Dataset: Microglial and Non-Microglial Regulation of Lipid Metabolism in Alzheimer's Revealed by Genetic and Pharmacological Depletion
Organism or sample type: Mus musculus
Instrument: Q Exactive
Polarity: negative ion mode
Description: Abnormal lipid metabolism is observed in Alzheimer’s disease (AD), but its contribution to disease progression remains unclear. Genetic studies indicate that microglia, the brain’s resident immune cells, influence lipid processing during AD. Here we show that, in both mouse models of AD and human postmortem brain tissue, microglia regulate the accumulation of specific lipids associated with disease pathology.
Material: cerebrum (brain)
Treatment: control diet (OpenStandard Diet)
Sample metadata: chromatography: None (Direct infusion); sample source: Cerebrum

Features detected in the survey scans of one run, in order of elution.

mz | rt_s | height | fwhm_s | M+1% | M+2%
802.939 | 9 | 9.8e3 | 6 | - | -
626.443 | 10 | 1.1e4 | 3 | - | -
784.949 | 12 | 1.1e4 | 5 | - | -
874.955 | 12 | 1.1e4 | 7 | - | -
739.169 | 12 | 9.2e3 | 5 | 204 | -
818.527 | 13 | 1.1e4 | 25 | - | -
667.346 | 13 | 1.1e4 | 4 | - | -
848.634 | 13 | 1.0e4 | 13 | - | -
727.001 | 13 | 9.8e3 | 6 | - | -
838.537 | 14 | 9.9e3 | 7 | - | -
569.130 | 14 | 1.1e4 | 6 | - | -
577.453 | 14 | 1.1e4 | 3 | - | -
565.437 | 14 | 1.0e4 | 10 | - | -
574.378 | 14 | 9.8e3 | 5 | - | -
742.379 | 14 | 9.7e3 | 5 | - | -
797.438 | 15 | 1.1e4 | 2 | - | -
667.942 | 15 | 1.1e4 | 6 | - | -
724.964 | 15 | 1.1e4 | 15 | - | -
793.435 | 15 | 9.9e3 | 4 | - | -
708.937 | 17 | 1.1e4 | 4 | - | -
722.969 | 17 | 9.7e3 | 4 | - | -
772.984 | 17 | 8.7e3 | 2 | 113 | -
569.198 | 18 | 1.0e4 | 6 | - | -
584.962 | 18 | 9.0e3 | 7 | - | -
652.965 | 18 | 9.0e3 | 5 | - | -
702.468 | 18 | 7.9e3 | 5 | - | -
774.960 | 18 | 1.1e4 | 12 | - | -
813.543 | 19 | 8.0e3 | 3 | - | -
702.963 | 19 | 9.9e3 | 14 | - | -
834.946 | 19 | 9.9e3 | 4 | - | -
863.430 | 19 | 9.2e3 | 22 | - | -
646.436 | 20 | 1.0e4 | 16 | - | -
594.288 | 20 | 9.7e3 | 12 | - | -
627.452 | 20 | 8.9e3 | 6 | - | -
724.498 | 20 | 8.4e3 | 4 | - | -
776.435 | 20 | 1.1e4 | 4 | - | -
602.410 | 20 | 1.0e4 | 15 | - | -
569.130 | 20 | 1.0e4 | 5 | - | -
911.556 | 20 | 7.4e3 | 3 | - | -
962.970 | 21 | 8.8e3 | 3 | - | -
668.304 | 21 | 8.7e3 | 5 | - | -
726.499 | 21 | 9.6e3 | 7 | - | -
674.967 | 22 | 1.1e4 | 15 | - | -
613.393 | 22 | 1.0e4 | 4 | - | -
574.378 | 22 | 1.0e4 | 4 | - | -
836.617 | 22 | 8.1e3 | 8 | - | -
892.530 | 22 | 1.0e4 | 10 | - | -
714.274 | 23 | 1.1e4 | 5 | - | -
844.529 | 23 | 1.1e4 | 6 | - | -
892.615 | 23 | 1.1e4 | 9 | - | -
621.338 | 23 | 1.0e4 | 5 | - | -
582.435 | 23 | 9.8e3 | 8 | - | -
629.489 | 23 | 9.3e3 | 3 | - | -
788.522 | 23 | 9.2e3 | 7 | - | -
659.276 | 23 | 9.0e3 | 4 | - | -
917.537 | 23 | 8.6e3 | 4 | - | -
690.462 | 23 | 8.6e3 | 4 | 105 | -
635.281 | 23 | 8.0e3 | 7 | - | -
607.223 | 23 | 7.8e3 | 3 | - | -
927.933 | 24 | 1.1e4 | 7 | - | -
556.315 | 24 | 8.8e3 | 3 | - | -
554.968 | 24 | 8.8e3 | 8 | - | -
753.431 | 24 | 8.1e3 | 9 | - | -
807.547 | 24 | 1.1e4 | 15 | - | -
597.426 | 24 | 1.0e4 | 24 | - | -
738.944 | 24 | 9.8e3 | 6 | - | -
712.438 | 24 | 9.8e3 | 12 | - | -
647.429 | 24 | 9.6e3 | 14 | - | -
772.483 | 24 | 9.5e3 | 12 | - | -
996.972 | 24 | 8.4e3 | 8 | - | -
754.572 | 24 | 7.6e3 | 8 | - | -
838.537 | 25 | 9.9e3 | 4 | - | -
773.993 | 25 | 8.9e3 | 5 | - | -
667.942 | 25 | 8.5e3 | 8 | - | -
559.377 | 26 | 8.9e3 | 5 | - | -
586.862 | 26 | 8.3e3 | 4 | - | -
581.291 | 26 | 8.2e3 | 6 | - | -
760.985 | 26 | 1.1e4 | 10 | - | -
575.955 | 26 | 9.5e3 | 7 | - | -
551.953 | 27 | 9.2e3 | 6 | - | -
727.001 | 27 | 9.2e3 | 15 | - | -
813.544 | 29 | 8.3e3 | 12 | - | -
747.477 | 29 | 8.1e3 | 6 | - | -
629.489 | 29 | 7.3e3 | 4 | - | -
858.943 | 29 | 7.2e3 | 7 | - | -
715.372 | 30 | 1.0e4 | 4 | - | -
683.468 | 30 | 9.0e3 | 7 | - | -
659.535 | 30 | 8.9e3 | 10 | - | -
621.338 | 30 | 8.6e3 | 6 | - | -
942.943 | 30 | 8.2e3 | 4 | - | -
902.545 | 30 | 8.1e3 | 34 | - | -
766.567 | 30 | 8.0e3 | 14 | - | -
572.352 | 30 | 7.7e3 | 8 | - | -
736.948 | 30 | 7.6e3 | 11 | - | -
834.946 | 30 | 7.2e3 | 3 | - | -
797.438 | 30 | 6.9e3 | 3 | - | -
824.573 | 30 | 6.5e3 | 12 | - | -
607.223 | 30 | 5.8e3 | 3 | - | -
726.439 | 30 | 9.3e3 | 4 | - | -
784.483 | 30 | 7.6e3 | 8 | - | -
734.953 | 30 | 6.8e3 | 4 | - | -
752.413 | 31 | 7.2e3 | 6 | - | -
840.932 | 31 | 7.1e3 | 13 | - | -
582.435 | 31 | 7.0e3 | 4 | - | -
890.948 | 31 | 6.7e3 | 8 | - | -
803.516 | 31 | 6.6e3 | 5 | - | -
773.490 | 31 | 1.1e4 | 11 | - | -
724.985 | 31 | 9.9e3 | 14 | - | -
780.527 | 31 | 9.9e3 | 11 | - | -
575.372 | 31 | 8.7e3 | 24 | - | -
744.380 | 31 | 8.5e3 | 12 | - | -
613.393 | 31 | 7.5e3 | 4 | - | -
693.521 | 31 | 6.8e3 | 4 | - | -
791.937 | 32 | 1.1e4 | 5 | - | -
620.417 | 32 | 1.1e4 | 15 | - | -
842.545 | 32 | 8.9e3 | 3 | - | -
707.449 | 32 | 8.7e3 | 9 | - | -
574.378 | 32 | 8.4e3 | 15 | - | -
846.637 | 32 | 7.6e3 | 5 | - | -
865.563 | 32 | 6.5e3 | 7 | - | -
599.377 | 32 | 6.1e3 | 3 | - | -
760.484 | 32 | 1.1e4 | 11 | - | -
812.541 | 32 | 1.0e4 | 3 | - | -
690.962 | 32 | 9.1e3 | 14 | - | -
658.379 | 32 | 8.2e3 | 3 | - | -
975.918 | 32 | 8.0e3 | 11 | - | -
558.383 | 32 | 7.5e3 | 6 | - | -
676.440 | 33 | 8.2e3 | 4 | - | -
892.615 | 33 | 1.0e4 | 5 | - | -
580.279 | 34 | 8.1e3 | 2 | - | -
587.344 | 34 | 7.6e3 | 19 | - | -
857.465 | 34 | 7.2e3 | 7 | - | -
570.946 | 34 | 6.6e3 | 7 | - | -
563.333 | 34 | 6.0e3 | 9 | - | -
719.466 | 34 | 6.5e3 | 3 | - | -
793.434 | 34 | 6.0e3 | 9 | - | -
895.333 | 35 | 8.4e3 | 8 | - | -
815.561 | 35 | 7.4e3 | 6 | - | -
839.504 | 35 | 6.7e3 | 14 | - | -
771.529 | 35 | 7.4e3 | 11 | - | -
766.513 | 35 | 6.7e3 | 4 | - | -
734.952 | 35 | 5.9e3 | 7 | - | -
667.346 | 35 | 5.9e3 | 6 | - | -
743.540 | 35 | 5.5e3 | 12 | - | -
780.948 | 36 | 8.0e3 | 8 | - | -
582.435 | 36 | 7.9e3 | 17 | - | -
581.291 | 36 | 7.8e3 | 11 | - | -
776.434 | 36 | 7.8e3 | 24 | - | -
874.954 | 36 | 7.3e3 | 4 | - | -
620.959 | 36 | 7.1e3 | 15 | - | -
844.529 | 36 | 7.1e3 | 12 | - | -
802.389 | 36 | 6.6e3 | 13 | - | -
742.380 | 36 | 6.3e3 | 12 | - | -
661.544 | 36 | 6.3e3 | 12 | - | -
659.444 | 36 | 5.8e3 | 6 | - | -
652.949 | 36 | 5.6e3 | 8 | - | -
718.957 | 37 | 9.2e3 | 25 | - | -
990.921 | 37 | 9.0e3 | 18 | - | -
818.485 | 37 | 7.0e3 | 9 | - | -
672.952 | 37 | 6.5e3 | 9 | - | -
577.453 | 37 | 6.3e3 | 6 | - | -
621.338 | 37 | 6.0e3 | 9 | - | -
599.378 | 37 | 5.3e3 | 13 | - | -
728.008 | 38 | 9.0e3 | 15 | - | -
809.934 | 38 | 7.9e3 | 4 | - | -
942.943 | 38 | 7.3e3 | 15 | - | -
676.963 | 38 | 6.8e3 | 12 | - | -
696.353 | 38 | 5.5e3 | 4 | - | -
726.499 | 38 | 8.1e3 | 8 | - | -
684.955 | 38 | 6.6e3 | 7 | - | -
991.915 | 38 | 6.4e3 | 8 | - | -
724.964 | 38 | 6.2e3 | 11 | - | -
821.514 | 39 | 6.0e3 | 8 | - | -
618.404 | 39 | 5.7e3 | 5 | - | -
712.438 | 39 | 6.8e3 | 5 | - | -
650.401 | 39 | 6.3e3 | 7 | - | -
790.956 | 40 | 6.8e3 | 7 | - | -
760.485 | 40 | 6.4e3 | 4 | - | -
601.359 | 41 | 6.5e3 | 6 | - | -
802.956 | 42 | 4.7e3 | 4 | - | -
602.969 | 42 | 7.3e3 | 5 | - | -
724.985 | 42 | 7.1e3 | 6 | - | -
771.427 | 42 | 7.1e3 | 14 | - | -
736.948 | 42 | 5.5e3 | 5 | - | -
635.338 | 42 | 5.4e3 | 4 | - | -
735.977 | 42 | 5.2e3 | 4 | - | -
747.477 | 42 | 5.1e3 | 6 | - | -
690.462 | 42 | 4.3e3 | 3 | - | -
575.955 | 43 | 7.5e3 | 7 | - | -
686.951 | 43 | 6.0e3 | 10 | - | -
606.962 | 43 | 5.0e3 | 4 | - | -
815.561 | 43 | 4.8e3 | 3 | - | -
876.583 | 43 | 5.1e3 | 7 | - | -
586.862 | 44 | 6.2e3 | 5 | - | -
702.962 | 44 | 6.1e3 | 7 | - | -
780.528 | 44 | 5.0e3 | 7 | - | -
690.962 | 44 | 7.7e3 | 10 | - | -
798.482 | 44 | 7.4e3 | 9 | - | -
601.950 | 44 | 5.9e3 | 4 | - | -
974.926 | 44 | 4.5e3 | 6 | - | -
734.952 | 45 | 6.1e3 | 5 | - | -
608.976 | 45 | 5.9e3 | 9 | - | -
937.381 | 45 | 4.9e3 | 6 | - | -
692.411 | 45 | 7.2e3 | 13 | - | -
659.401 | 45 | 5.7e3 | 4 | - | -
858.943 | 45 | 5.6e3 | 10 | - | -
559.294 | 45 | 5.3e3 | 5 | - | -
780.948 | 45 | 5.2e3 | 10 | - | -
672.952 | 45 | 4.6e3 | 3 | - | -
797.438 | 46 | 6.2e3 | 9 | - | -
863.430 | 46 | 6.0e3 | 4 | - | -
714.274 | 46 | 5.9e3 | 9 | - | -
608.316 | 46 | 5.6e3 | 8 | - | -
603.403 | 46 | 4.8e3 | 4 | - | -
634.959 | 47 | 7.6e3 | 6 | - | -
636.954 | 47 | 6.1e3 | 6 | - | -
826.432 | 47 | 5.5e3 | 7 | - | -
840.931 | 47 | 5.1e3 | 6 | - | -
990.944 | 48 | 6.5e3 | 8 | - | -
706.938 | 48 | 5.2e3 | 7 | - | -
864.566 | 48 | 5.0e3 | 3 | - | -
843.431 | 48 | 5.0e3 | 4 | - | -
848.635 | 49 | 5.1e3 | 13 | - | -
899.526 | 49 | 6.3e3 | 3 | - | -
725.489 | 50 | 6.9e3 | 5 | - | -
892.531 | 50 | 6.5e3 | 4 | - | -
719.466 | 50 | 5.3e3 | 6 | - | -
918.945 | 50 | 4.6e3 | 6 | - | -
735.978 | 50 | 6.7e3 | 4 | - | -
724.498 | 50 | 4.7e3 | 3 | - | -
692.411 | 52 | 7.8e3 | 6 | - | -
736.438 | 52 | 5.9e3 | 5 | - | -
826.431 | 53 | 5.8e3 | 6 | - | -
690.462 | 53 | 5.6e3 | 5 | - | -
774.938 | 53 | 5.0e3 | 8 | - | -
991.915 | 53 | 6.4e3 | 7 | - | -
993.924 | 54 | 6.3e3 | 9 | - | -
924.951 | 54 | 5.8e3 | 3 | - | -
917.536 | 54 | 9.1e3 | 23 | - | -
582.435 | 54 | 7.4e3 | 7 | - | -
942.943 | 54 | 6.8e3 | 3 | - | -
774.961 | 54 | 6.8e3 | 11 | - | -
620.416 | 54 | 6.6e3 | 10 | - | -
766.311 | 54 | 6.6e3 | 14 | - | -
836.617 | 54 | 5.7e3 | 4 | - | -
559.377 | 54 | 5.0e3 | 4 | - | -
895.333 | 55 | 8.6e3 | 17 | - | -
683.469 | 55 | 8.5e3 | 19 | - | -
802.389 | 55 | 8.2e3 | 6 | - | -
727.544 | 55 | 8.0e3 | 17 | - | -
651.384 | 55 | 7.5e3 | 18 | - | -
822.541 | 55 | 7.3e3 | 8 | - | -
735.478 | 55 | 7.1e3 | 12 | - | -
824.958 | 55 | 6.9e3 | 10 | - | -
863.655 | 55 | 6.9e3 | 6 | - | -
741.428 | 55 | 6.8e3 | 12 | - | -
608.961 | 55 | 5.4e3 | 5 | - | -
708.935 | 55 | 8.2e3 | 25 | - | -
728.009 | 55 | 6.8e3 | 12 | - | -
857.465 | 55 | 6.7e3 | 14 | - | -
570.963 | 55 | 6.7e3 | 5 | - | -
607.359 | 55 | 6.4e3 | 14 | - | -
990.921 | 55 | 6.3e3 | 8 | - | -
790.956 | 55 | 5.7e3 | 10 | - | -
684.955 | 55 | 4.8e3 | 4 | - | -
715.372 | 56 | 7.8e3 | 8 | - | -
824.571 | 56 | 6.7e3 | 3 | - | -
556.964 | 56 | 6.7e3 | 10 | - | -
735.978 | 56 | 6.0e3 | 3 | - | -
724.964 | 56 | 5.8e3 | 10 | - | -
620.959 | 56 | 5.2e3 | 5 | - | -
791.938 | 57 | 9.7e3 | 15 | - | -
776.556 | 57 | 9.2e3 | 5 | - | -
793.435 | 57 | 8.8e3 | 18 | - | -
575.371 | 57 | 6.6e3 | 3 | - | -
902.951 | 57 | 5.9e3 | 4 | - | -
558.383 | 57 | 8.0e3 | 5 | - | -
813.546 | 57 | 7.6e3 | 5 | - | -
771.529 | 57 | 7.3e3 | 12 | - | -
744.380 | 57 | 7.0e3 | 12 | - | -
896.978 | 57 | 6.2e3 | 11 | - | -
602.410 | 57 | 5.2e3 | 3 | - | -
806.931 | 58 | 8.5e3 | 25 | - | -
658.380 | 58 | 6.1e3 | 10 | - | -
818.580 | 58 | 5.9e3 | 6 | - | -
834.946 | 58 | 5.3e3 | 3 | - | -
667.942 | 59 | 1.1e4 | 13 | - | -
866.516 | 59 | 9.8e3 | 28 | - | -
573.328 | 59 | 7.4e3 | 19 | - | -
659.536 | 59 | 7.3e3 | 16 | - | -
577.453 | 59 | 5.7e3 | 6 | - | -
736.985 | 59 | 9.7e3 | 18 | - | -
854.494 | 59 | 6.4e3 | 11 | - | -
607.223 | 60 | 6.8e3 | 9 | - | -
608.976 | 60 | 6.5e3 | 10 | - | -
724.483 | 60 | 9.8e3 | 4 | - | -
559.294 | 60 | 8.3e3 | 10 | - | -
892.615 | 60 | 7.9e3 | 20 | - | -
818.485 | 60 | 6.4e3 | 7 | - | -
619.398 | 60 | 5.7e3 | 4 | - | -
789.394 | 60 | 5.6e3 | 6 | - | -
974.928 | 61 | 9.1e3 | 12 | - | -
702.468 | 61 | 9.0e3 | 31 | - | -
655.440 | 61 | 8.9e3 | 5 | - | -
739.506 | 61 | 8.5e3 | 43 | - | -
780.948 | 61 | 8.4e3 | 16 | - | -
926.424 | 61 | 8.2e3 | 17 | - | -
597.426 | 61 | 8.1e3 | 6 | - | -
572.351 | 61 | 7.6e3 | 8 | - | -
587.344 | 61 | 7.2e3 | 14 | - | -
842.587 | 61 | 7.0e3 | 18 | - | -
613.393 | 61 | 7.0e3 | 10 | - | -
558.979 | 61 | 7.0e3 | 4 | - | -
773.551 | 61 | 6.6e3 | 13 | - | -
777.560 | 61 | 6.3e3 | 10 | - | -
773.490 | 61 | 9.2e3 | 20 | 71 | -
727.001 | 61 | 7.4e3 | 4 | - | -
866.500 | 61 | 7.2e3 | 7 | - | -
990.944 | 61 | 6.8e3 | 14 | - | -
659.445 | 61 | 6.8e3 | 8 | - | -
809.549 | 61 | 6.7e3 | 9 | - | -
924.933 | 61 | 6.6e3 | 12 | - | -
902.950 | 61 | 6.6e3 | 4 | - | -
940.826 | 61 | 6.3e3 | 5 | - | -
584.962 | 61 | 5.9e3 | 5 | - | -
892.530 | 62 | 8.0e3 | 10 | - | -
692.529 | 62 | 8.0e3 | 19 | - | -
736.948 | 62 | 7.9e3 | 7 | - | -
821.515 | 62 | 6.4e3 | 3 | - | -
563.333 | 62 | 6.2e3 | 12 | - | -
741.428 | 62 | 6.2e3 | 4 | - | -
863.431 | 62 | 5.8e3 | 9 | - | -
843.530 | 62 | 5.3e3 | 8 | - | -
760.485 | 62 | 1.0e4 | 19 | - | -
858.944 | 62 | 9.6e3 | 6 | - | -
724.985 | 62 | 9.0e3 | 14 | - | -
864.566 | 62 | 8.8e3 | 32 | - | -
859.930 | 62 | 6.9e3 | 4 | - | -
622.955 | 62 | 6.8e3 | 7 | - | -
870.925 | 63 | 6.5e3 | 16 | - | -
861.942 | 63 | 6.3e3 | 10 | - | -
734.953 | 63 | 6.2e3 | 4 | - | -
790.956 | 64 | 7.6e3 | 9 | - | -
551.953 | 64 | 7.1e3 | 5 | - | -
686.951 | 64 | 5.8e3 | 5 | - | -
586.862 | 64 | 5.2e3 | 4 | - | -
717.938 | 65 | 7.5e3 | 9 | - | -
718.957 | 65 | 6.9e3 | 5 | - | -
667.942 | 65 | 1.1e4 | 4 | - | -
747.477 | 65 | 6.2e3 | 3 | - | -
556.964 | 65 | 6.0e3 | 5 | - | -
724.483 | 66 | 9.0e3 | 4 | - | -
842.588 | 66 | 7.7e3 | 5 | - | -
804.952 | 66 | 6.0e3 | 7 | - | -
874.932 | 66 | 5.5e3 | 4 | - | -
726.499 | 67 | 8.0e3 | 7 | - | -
719.467 | 67 | 6.9e3 | 3 | - | -
636.954 | 67 | 6.3e3 | 13 | - | -
760.985 | 67 | 1.0e4 | 24 | - | -
941.919 | 67 | 8.9e3 | 27 | - | -
866.516 | 67 | 8.8e3 | 18 | - | -
729.526 | 67 | 7.5e3 | 29 | - | -
659.535 | 67 | 7.2e3 | 8 | - | -
559.273 | 67 | 6.9e3 | 16 | - | -
724.497 | 67 | 5.6e3 | 8 | - | -
859.426 | 67 | 5.2e3 | 4 | - | -
740.959 | 68 | 8.4e3 | 27 | - | -
895.333 | 68 | 6.0e3 | 3 | - | -
661.544 | 68 | 8.9e3 | 8 | - | -
971.940 | 68 | 7.6e3 | 17 | - | -
559.294 | 68 | 6.9e3 | 10 | - | -
608.976 | 68 | 6.4e3 | 5 | - | -
902.546 | 68 | 6.4e3 | 7 | - | -
743.539 | 68 | 5.8e3 | 6 | - | -
808.947 | 68 | 5.5e3 | 7 | - | -
738.960 | 68 | 5.4e3 | 5 | - | -
634.946 | 69 | 1.0e4 | 10 | - | -
857.465 | 69 | 9.6e3 | 16 | - | -
791.938 | 69 | 9.6e3 | 5 | - | -
597.426 | 69 | 9.5e3 | 22 | - | -
620.416 | 69 | 8.2e3 | 13 | - | -
607.359 | 69 | 7.3e3 | 14 | - | -
888.933 | 69 | 5.5e3 | 5 | - | -
780.527 | 70 | 8.1e3 | 8 | - | -
615.193 | 70 | 1.1e4 | 24 | - | -
868.560 | 70 | 1.0e4 | 39 | - | -
735.477 | 70 | 1.0e4 | 20 | - | -
866.500 | 70 | 1.0e4 | 14 | - | -
726.499 | 70 | 1.0e4 | 11 | - | -
599.377 | 70 | 8.0e3 | 10 | - | -
622.955 | 71 | 8.7e3 | 19 | - | -
640.290 | 71 | 8.6e3 | 43 | - | -
807.548 | 71 | 8.1e3 | 30 | - | -
818.485 | 71 | 6.2e3 | 7 | - | -
818.580 | 71 | 5.9e3 | 7 | - | -
736.985 | 71 | 9.9e3 | 8 | - | -
721.463 | 71 | 8.7e3 | 47 | - | -
683.469 | 71 | 8.6e3 | 11 | - | -
586.957 | 71 | 7.3e3 | 16 | - | -
876.584 | 71 | 6.9e3 | 9 | - | -
